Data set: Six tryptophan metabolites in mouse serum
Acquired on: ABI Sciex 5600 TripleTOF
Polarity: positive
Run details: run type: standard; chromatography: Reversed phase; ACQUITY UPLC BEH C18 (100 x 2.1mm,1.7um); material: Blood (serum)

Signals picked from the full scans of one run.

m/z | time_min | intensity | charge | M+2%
286.9216 | 7.12 | 1.2e2 | - | -
537.1627 | 7.12 | 1.1e2 | - | -
281.1354 | 7.12 | 9.6e1 | - | -
221.1146 | 7.12 | 8.9e1 | - | -
437.2317 | 7.12 | 8.7e1 | - | -
142.9603 | 7.12 | 6.2e1 | - | -
219.8982 | 7.12 | 6.2e1 | - | -
295.1537 | 7.12 | 5.8e1 | - | -
332.2810 | 7.12 | 5.7e1 | - | -
73.9441 | 7.12 | 3.6e1 | - | -
393.2084 | 7.17 | 7.5e1 | - | -
229.1407 | 7.21 | 2.3e2 | - | -
239.1253 | 7.21 | 7.4e1 | - | -
223.0632 | 7.21 | 7.0e1 | - | -
341.1574 | 7.21 | 6.9e1 | - | -
327.0791 | 7.21 | 6.6e1 | - | -
301.0762 | 7.21 | 5.7e1 | - | -
234.9430 | 7.21 | 5.1e1 | - | -
157.9651 | 7.21 | 4.2e1 | - | -
234.0968 | 7.25 | 7.9e1 | - | -
267.1221 | 7.25 | 6.6e1 | - | -
209.0815 | 7.25 | 5.6e1 | - | -
299.1479 | 7.30 | 6.7e2 | - | -
165.0750 | 7.30 | 2.6e2 | - | -
135.0807 | 7.30 | 2.4e2 | - | -
344.2077 | 7.30 | 2.1e2 | - | -
337.1053 | 7.30 | 2.0e2 | - | -
211.0938 | 7.30 | 1.6e2 | - | -
398.0653 | 7.30 | 1.5e2 | - | -
171.0997 | 7.30 | 1.3e2 | - | -
253.1407 | 7.34 | 5.1e1 | - | -
56.0492 | 7.38 | 3.4e1 | - | -
679.7538 | 7.43 | 3.8e2 | - | -
199.0940 | 7.43 | 3.1e2 | - | -
310.1149 | 7.43 | 1.0e2 | - | -
233.0762 | 7.43 | 1.0e2 | - | -
138.9783 | 7.43 | 6.5e1 | - | -
173.0786 | 7.47 | 2.5e2 | - | -
371.3126 | 7.47 | 1.8e2 | - | -
279.0919 | 7.47 | 1.4e2 | - | -
